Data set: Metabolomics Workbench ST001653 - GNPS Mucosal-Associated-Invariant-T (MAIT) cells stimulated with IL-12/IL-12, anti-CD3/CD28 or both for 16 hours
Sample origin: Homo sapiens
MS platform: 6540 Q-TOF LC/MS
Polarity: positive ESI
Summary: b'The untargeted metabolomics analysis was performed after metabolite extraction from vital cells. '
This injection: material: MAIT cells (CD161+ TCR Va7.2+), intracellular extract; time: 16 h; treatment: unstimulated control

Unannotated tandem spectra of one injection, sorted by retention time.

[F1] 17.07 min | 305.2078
{82.9434, 10}
{90.9761, 28}
{105.0696, 4}
{113.0580, 9}
{121.0868, 9}
{203.0710, 4}
{206.1145, 7}
{206.1732, 2}
{206.1881, 1}
{207.0989, 4}
{231.0883, 3}
{245.0669, 6}
{277.1120, 4}
{289.1768, 2}
{305.2082, 100}

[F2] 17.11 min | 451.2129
{89.0570, 36}
{108.9460, 50}
{123.0398, 41}
{179.1049, 34}
{217.9513, 43}
{247.8944, 53}
{252.1886, 46}
{276.1308, 47}
{282.0907, 44}
{294.1393, 35}
{321.8345, 36}
{329.1552, 68}
{346.8788, 47}
{363.1992, 36}
{368.1185, 93}
{370.0994, 39}
{377.1522, 31}
{393.1414, 48}
{393.2207, 29}
{408.7822, 41}
{423.2302, 28}
{451.2105, 100}

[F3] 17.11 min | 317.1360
{93.0704, 37}
{102.0903, 100}
{102.1366, 9}
{109.0258, 80}
{128.1060, 22}
{151.1130, 37}
{163.1448, 6}
{171.1330, 44}
{172.0895, 34}
{174.1326, 12}
{192.1348, 63}
{200.8679, 13}
{200.9109, 36}
{203.1046, 35}
{208.8302, 9}
{237.1442, 21}
{240.8428, 41}
{256.2612, 8}
{257.0879, 5}
{261.1454, 15}
{291.7521, 6}
{317.1356, 56}

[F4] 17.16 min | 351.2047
{80.0220, 22}
{80.9467, 100}
{121.1000, 26}
{152.0714, 24}
{159.1147, 48}
{170.9643, 47}
{180.9220, 22}
{203.1029, 10}
{206.2347, 11}
{207.1336, 14}
{235.1301, 84}
{255.1554, 59}
{260.0644, 25}
{277.1740, 42}
{291.1886, 45}
{301.1140, 16}
{310.2690, 27}
{333.2502, 28}
{333.3443, 17}

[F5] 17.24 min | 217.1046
{80.9477, 7}
{83.0474, 9}
{93.9664, 11}
{120.1073, 2}
{149.0616, 36}
{164.0820, 34}
{164.1331, 3}
{165.0928, 23}
{165.1673, 2}
{187.1271, 6}
{191.1896, 2}
{217.1059, 100}

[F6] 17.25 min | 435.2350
{68.0221, 24}
{93.0277, 17}
{109.0266, 14}
{111.0374, 12}
{113.0614, 18}
{135.1123, 11}
{153.0505, 10}
{195.1374, 17}
{203.0701, 18}
{211.1506, 7}
{219.0996, 7}
{305.1730, 7}
{311.8775, 12}
{330.7589, 13}
{332.2524, 11}
{338.2557, 12}
{345.1749, 11}
{346.2072, 13}
{369.2959, 10}
{379.3305, 16}
{404.2409, 16}
{435.2370, 100}

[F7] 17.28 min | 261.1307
{64.9769, 4}
{69.0694, 5}
{82.9432, 3}
{121.0994, 12}
{127.0062, 5}
{148.0829, 2}
{157.0701, 3}
{201.1262, 1}
{221.0749, 1}
{227.0379, 1}
{242.8713, 2}
{246.0999, 4}
{261.1305, 100}

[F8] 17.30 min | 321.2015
{67.9379, 1}
{87.0814, 6}
{120.0794, 4}
{121.0646, 6}
{121.0892, 1}
{122.0330, 1}
{123.0429, 15}
{123.0720, 1}
{123.0921, 1}
{168.1022, 8}
{173.1295, 5}
{181.8878, 12}
{181.9272, 1}
{193.2396, 1}
{200.0360, 2}
{225.1605, 4}
{247.1266, 2}
{249.1449, 2}
{265.1170, 8}
{277.0884, 7}
{321.2025, 100}

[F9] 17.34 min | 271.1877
{80.8896, 15}
{84.9590, 85}
{101.0583, 18}
{111.1190, 38}
{111.1456, 5}
{127.9782, 66}
{128.0149, 4}
{157.1746, 16}
{164.8731, 100}
{164.9269, 7}
{164.9463, 4}
{186.2213, 94}
{188.9115, 21}
{209.0264, 80}
{239.8142, 9}
{271.1880, 91}

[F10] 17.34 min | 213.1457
{70.9788, 74}
{85.0986, 66}
{85.9453, 71}
{92.9661, 96}
{104.0693, 100}
{122.0968, 100}
{122.1251, 12}
{124.0729, 96}
{125.8556, 8}
{131.0830, 35}
{166.1324, 51}

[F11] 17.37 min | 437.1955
{60.0538, 5}
{84.9111, 6}
{85.0633, 9}
{87.0447, 9}
{123.0408, 3}
{125.0209, 12}
{141.0501, 8}
{160.0484, 3}
{168.0752, 3}
{226.9323, 3}
{244.9094, 6}
{276.9174, 5}
{299.2015, 3}
{304.1190, 6}
{334.2617, 11}
{341.8088, 3}
{353.0902, 3}
{364.2113, 5}
{371.1545, 3}
{377.1812, 4}
{391.1811, 4}
{437.1931, 100}

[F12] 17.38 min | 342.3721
{90.9749, 11}
{133.0857, 10}
{156.1377, 2}
{169.0812, 7}
{182.8849, 6}
{186.2193, 14}
{191.0739, 4}
{198.1841, 7}
{200.0108, 3}
{202.2161, 4}
{203.2195, 7}
{203.2512, 1}
{227.9769, 1}
{261.9420, 1}
{285.1060, 7}
{285.1434, 7}
{310.0969, 2}
{310.1658, 6}
{317.2073, 3}
{324.1049, 3}
{342.3701, 100}

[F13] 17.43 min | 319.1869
{64.9762, 12}
{67.0232, 13}
{80.9470, 33}
{84.9581, 46}
{88.0769, 88}
{88.1157, 4}
{107.0830, 24}
{139.9859, 19}
{190.1617, 7}
{197.9592, 5}
{229.1563, 15}
{233.1474, 22}
{233.2279, 19}
{244.1725, 17}
{246.1822, 11}
{247.2060, 28}
{248.2003, 23}
{258.1034, 20}
{279.0898, 72}
{289.2260, 36}
{307.1029, 4}
{319.1841, 100}

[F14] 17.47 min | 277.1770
{80.9471, 29}
{90.9746, 82}
{91.0031, 6}
{100.9895, 43}
{107.0866, 82}
{142.0781, 42}
{145.0147, 48}
{147.0776, 26}
{148.8380, 28}
{149.0228, 65}
{149.0507, 8}
{164.9306, 66}
{164.9806, 5}
{165.8083, 17}
{172.1349, 12}
{181.0688, 63}
{189.0437, 100}
{200.0398, 20}
{235.1662, 14}
{277.1762, 28}

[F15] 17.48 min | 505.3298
{81.0681, 16}
{81.0863, 3}
{117.0239, 4}
{137.0566, 9}
{207.0986, 7}
{238.0729, 7}
{266.8813, 2}
{271.9140, 6}
{288.2863, 2}
{295.1470, 2}
{335.2316, 2}
{360.2202, 10}
{368.9791, 5}
{370.8147, 5}
{389.2147, 8}
{404.7874, 4}
{428.8220, 2}
{437.1480, 3}
{462.1953, 10}
{477.7213, 2}
{487.3095, 4}
{505.3307, 100}

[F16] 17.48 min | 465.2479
{93.0303, 9}
{97.0257, 12}
{109.0631, 16}
{131.9881, 17}
{132.0408, 20}
{147.0399, 11}
{194.9336, 13}
{261.9771, 13}
{265.1347, 8}
{271.0918, 10}
{294.1678, 15}
{303.0917, 10}
{310.1655, 8}
{311.0712, 16}
{323.2180, 11}
{330.8388, 8}
{339.2093, 15}
{353.1186, 26}
{385.2840, 25}
{406.2209, 9}
{422.1854, 10}
{465.2463, 100}

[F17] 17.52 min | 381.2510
{95.9655, 16}
{111.9255, 16}
{123.0168, 26}
{130.9902, 12}
{142.0247, 35}
{193.0775, 11}
{213.0362, 100}
{240.2336, 43}
{241.2312, 12}
{243.1006, 13}
{263.1591, 12}
{267.0978, 15}
{275.1599, 21}
{278.1876, 19}
{279.1909, 15}
{292.8889, 12}
{323.2492, 63}
{325.2431, 26}
{335.1410, 24}
{337.1494, 18}
{349.2310, 10}
{381.2553, 69}

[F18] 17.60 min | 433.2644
{126.0515, 90}
{127.0548, 8}
{133.0846, 11}
{247.0952, 24}
{247.1284, 9}
{262.2114, 20}
{263.2172, 14}
{264.0599, 15}
{277.1179, 8}
{307.2698, 55}
{329.1996, 15}
{365.2762, 100}
{366.2785, 52}
{367.2784, 6}
{373.1928, 6}
{374.2694, 15}
{376.2509, 10}
{388.2070, 12}
{390.1503, 8}
{403.2422, 11}
{404.9352, 8}
{433.2592, 47}

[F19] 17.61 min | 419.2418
{112.0976, 100}
{181.0504, 18}
{201.1068, 55}
{205.1171, 63}
{216.9206, 26}
{220.9884, 36}
{226.9495, 73}
{229.8692, 24}
{244.0531, 76}
{259.0824, 41}
{271.2270, 33}
{275.1442, 52}
{285.1088, 20}
{337.2244, 24}
{342.2705, 26}
{355.2140, 20}
{374.2033, 72}
{377.2350, 24}
{387.2052, 16}
{401.1731, 23}
{403.2798, 51}
{404.6620, 20}

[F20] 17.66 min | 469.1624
{67.0144, 49}
{80.9478, 58}
{90.9752, 29}
{123.0418, 98}
{141.0131, 37}
{181.0452, 33}
{200.9516, 24}
{264.9607, 27}
{266.8519, 60}
{329.8445, 51}
{331.8693, 24}
{333.1270, 61}
{335.1093, 36}
{336.0602, 24}
{365.2737, 100}
{401.1370, 56}
{403.8050, 49}
{413.2829, 67}
{423.0569, 24}
{423.3126, 62}
{437.2496, 41}
{440.2502, 47}

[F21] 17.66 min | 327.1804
{60.0796, 100}
{98.9817, 100}
{103.9169, 10}
{137.0603, 13}
{137.1638, 20}
{174.9914, 96}
{187.2083, 16}
{221.0891, 100}
{221.1370, 7}
{226.2786, 8}
{244.8677, 26}
{253.1393, 66}
{253.7847, 21}
{256.1276, 20}
{270.2749, 66}

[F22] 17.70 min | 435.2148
{126.0495, 12}
{211.0932, 11}
{231.9962, 9}
{241.1021, 10}
{294.2423, 7}
{309.1041, 11}
{315.1564, 6}
{321.1639, 7}
{323.2896, 8}
{325.1621, 7}
{331.1838, 8}
{360.2444, 12}
{361.1658, 10}
{362.2020, 11}
{363.2540, 10}
{379.3146, 7}
{380.1735, 6}
{391.2517, 10}
{405.2214, 7}
{405.2573, 15}
{417.2251, 15}
{435.2154, 100}

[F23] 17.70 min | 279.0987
{80.0232, 84}
{80.0750, 6}
{133.0995, 26}
{135.1181, 37}
{135.1463, 5}
{151.1102, 16}
{165.0885, 100}
{165.1124, 36}
{193.8838, 15}
{193.8983, 5}
{194.0027, 6}
{207.1000, 62}
{207.1326, 9}
{207.1568, 26}
{217.1561, 19}
{221.1516, 88}
{238.8457, 9}
{238.8634, 4}
{250.1742, 61}

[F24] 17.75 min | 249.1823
{69.0703, 48}
{84.9594, 100}
{84.9989, 7}
{100.9666, 48}
{123.0818, 38}
{136.0584, 23}
{136.0728, 8}
{207.0084, 21}
{212.8073, 15}
{223.8875, 4}
{234.1178, 65}
{234.1485, 13}
{234.1856, 4}
{249.1831, 23}

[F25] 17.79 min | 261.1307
{80.0498, 11}
{80.0903, 1}
{80.9460, 6}
{136.0743, 8}
{136.1079, 1}
{136.1268, 1}
{167.1145, 3}
{187.9164, 2}
{212.1396, 3}
{237.1444, 3}
{248.9778, 4}
{261.1317, 100}

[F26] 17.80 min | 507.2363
{90.9749, 11}
{96.9191, 7}
{144.0772, 20}
{184.0616, 5}
{205.0842, 7}
{226.9038, 8}
{255.1177, 7}
{289.1369, 6}
{293.1700, 4}
{303.1872, 5}
{304.8942, 4}
{306.2076, 4}
{319.2826, 5}
{355.2593, 10}
{359.1834, 8}
{372.1909, 5}
{392.8181, 5}
{445.7972, 7}
{460.8030, 6}
{485.2667, 9}
{499.7337, 4}
{507.2331, 100}

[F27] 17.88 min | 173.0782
{85.9434, 32}
{90.9024, 23}
{91.0521, 29}
{92.9019, 24}
{104.9088, 24}
{104.9604, 14}
{113.0500, 12}
{146.0819, 100}
{146.1501, 4}

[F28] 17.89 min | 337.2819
{71.0487, 29}
{80.9469, 20}
{90.9740, 9}
{99.0787, 36}
{107.0480, 62}
{124.0769, 18}
{138.0487, 23}
{138.0641, 33}
{155.1412, 82}
{161.0798, 15}
{169.0848, 18}
{186.2199, 8}
{193.8814, 22}
{203.1031, 34}
{246.8438, 29}
{256.2561, 15}
{270.8649, 12}
{279.1551, 20}
{294.2049, 13}
{305.2092, 8}
{307.1895, 24}
{337.2824, 100}

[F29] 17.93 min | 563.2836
{64.9774, 14}
{82.9450, 12}
{226.9532, 8}
{235.1281, 9}
{294.2372, 6}
{299.1836, 5}
{328.1430, 6}
{336.1803, 5}
{339.9262, 5}
{349.1820, 7}
{372.8828, 5}
{375.1578, 9}
{396.1012, 4}
{407.2634, 12}
{437.0776, 4}
{437.1849, 8}
{452.2745, 7}
{487.7851, 5}
{518.1974, 5}
{525.2809, 6}
{545.9300, 4}
{563.2816, 100}

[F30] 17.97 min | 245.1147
{115.8379, 10}
{139.9586, 49}
{157.0176, 13}
{160.9875, 38}
{168.8731, 10}
{175.1379, 16}
{179.0324, 11}
{201.1069, 54}
{202.1587, 76}
{216.1670, 100}
{216.2280, 5}
{233.9460, 18}
